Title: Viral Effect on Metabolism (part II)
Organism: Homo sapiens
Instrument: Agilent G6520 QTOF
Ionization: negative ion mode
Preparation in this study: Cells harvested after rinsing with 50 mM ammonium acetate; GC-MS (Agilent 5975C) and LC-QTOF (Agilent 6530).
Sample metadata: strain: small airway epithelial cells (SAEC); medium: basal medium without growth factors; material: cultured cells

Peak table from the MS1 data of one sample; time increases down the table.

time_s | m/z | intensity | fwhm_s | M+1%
1043 | 475.299 | 1.5e3 | 119 | -
1043 | 253.066 | 1.4e3 | 7 | -
1043 | 98.952 | 1.3e3 | 108 | -
1043 | 176.933 | 1.2e3 | 18 | -
1043 | 61.989 | 1.1e3 | 24 | -
1044 | 291.099 | 1.4e3 | 15 | -
1044 | 474.281 | 1.3e3 | 18 | -
1044 | 460.308 | 1.2e3 | 90 | -
1044 | 205.055 | 1.1e3 | 10 | -
1045 | 176.928 | 1.2e3 | 25 | -
1046 | 499.272 | 1.3e3 | 8 | -
1048 | 253.072 | 1.9e3 | 20 | -
1048 | 304.168 | 1.6e3 | 26 | -
1048 | 274.051 | 1.1e3 | 26 | -
1049 | 286.069 | 2.6e3 | 5 | -
1049 | 365.231 | 1.9e3 | 28 | -
1050 | 326.060 | 1.8e3 | 10 | -
1050 | 274.055 | 1.2e3 | 19 | -
1052 | 419.273 | 1.3e3 | 18 | -
1052 | 404.232 | 1.1e3 | 136 | -
1052 | 330.989 | 1.1e3 | 38 | -
1053 | 460.302 | 1.2e3 | 18 | -
1054 | 432.266 | 1.9e3 | 166 | -
1055 | 359.198 | 1.3e3 | 50 | -
1056 | 271.027 | 1.8e3 | 7 | -
1056 | 365.234 | 1.8e3 | 13 | -
1056 | 514.297 | 1.5e3 | 53 | -
1056 | 565.322 | 1.3e3 | 53 | -
1056 | 230.993 | 1.3e3 | 19 | -
1059 | 476.334 | 3.4e3 | 272 | -
1059 | 391.250 | 1.8e3 | 39 | -
1059 | 359.201 | 1.4e3 | 39 | -
1059 | 415.279 | 1.1e3 | 56 | -
1060 | 275.105 | 1.4e3 | 89 | -
1061 | 489.278 | 2.3e3 | 23 | -
1061 | 583.346 | 1.7e3 | 39 | -
1061 | 271.081 | 1.5e3 | 62 | -
1061 | 347.210 | 1.4e3 | 33 | -
1061 | 418.248 | 1.3e3 | 21 | -
1061 | 445.283 | 1.3e3 | 14 | -
1061 | 255.023 | 1.1e3 | 8 | -
1063 | 967.999 | 3.0e3 | 6 | -
1063 | 284.267 | 2.6e3 | 107 | -
1063 | 281.248 | 2.2e3 | 5 | -
1063 | 1034.989 | 1.7e3 | 5 | -
1063 | 241.217 | 1.7e3 | 29 | -
1063 | 253.068 | 1.6e3 | 32 | -
1063 | 304.170 | 1.5e3 | 39 | -
1063 | 337.234 | 1.4e3 | 99 | -
1063 | 176.981 | 1.2e3 | 81 | -
1063 | 311.168 | 1.1e3 | 7 | -
1064 | 253.217 | 2.1e3 | 5 | -
1064 | 297.202 | 1.7e3 | 219 | -
1064 | 205.053 | 1.3e3 | 11 | -
1064 | 312.984 | 1.3e3 | 21 | -
1064 | 325.184 | 1.1e3 | 4 | -
1065 | 533.250 | 1.1e3 | 6 | -
1066 | 477.327 | 1.1e3 | 14 | -
1068 | 179.031 | 1.5e3 | 13 | -
1068 | 204.034 | 1.3e3 | 10 | -
1068 | 152.043 | 1.1e3 | 12 | -
1069 | 294.993 | 1.7e3 | 11 | -
1069 | 228.977 | 1.5e3 | 7 | -
1069 | 417.095 | 1.3e3 | 11 | -
1069 | 129.019 | 1.2e3 | 11 | -
1069 | 411.073 | 1.1e3 | 10 | -
1069 | 431.109 | 1.1e3 | 9 | -
1069 | 152.047 | 1.1e3 | 9 | -
1070 | 196.037 | 2.3e3 | 13 | -
1070 | 234.994 | 2.1e3 | 10 | -
1070 | 134.036 | 1.8e3 | 13 | -
1070 | 301.014 | 1.8e3 | 13 | -
1070 | 129.021 | 1.3e3 | 12 | -
1071 | 248.034 | 1.5e3 | 9 | -
1071 | 186.988 | 1.3e3 | 11 | -
1072 | 263.041 | 1.5e3 | 11 | -
1072 | 212.999 | 1.5e3 | 10 | -
1073 | 742.066 | 2.1e3 | 11 | 31
1073 | 263.038 | 1.6e3 | 43 | -
1073 | 192.066 | 1.3e3 | 18 | -
1075 | 132.997 | 1.8e3 | 8 | -
1075 | 271.021 | 1.3e3 | 11 | -
1076 | 116.072 | 1.3e3 | 58 | -
1077 | 272.000 | 2.9e3 | 12 | -
1078 | 638.963 | 2.3e3 | 11 | 23
1079 | 622.990 | 1.5e3 | 11 | -
1081 | 280.985 | 1.1e3 | 28 | -
1081 | 351.095 | 1.1e3 | 54 | -
1084 | 196.994 | 2.1e3 | 158 | -
1084 | 156.948 | 2.0e3 | 26 | -
1085 | 365.231 | 1.9e3 | 29 | -
1085 | 132.998 | 1.4e3 | 38 | -
1085 | 514.298 | 1.2e3 | 66 | -
1087 | 206.967 | 1.4e3 | 10 | -
1087 | 134.972 | 1.3e3 | 198 | -
1089 | 477.331 | 1.4e3 | 30 | -
1089 | 85.030 | 1.2e3 | 11 | -
1089 | 445.287 | 1.2e3 | 54 | -
1090 | 129.020 | 3.3e3 | 11 | -
1090 | 448.271 | 1.7e3 | 123 | -
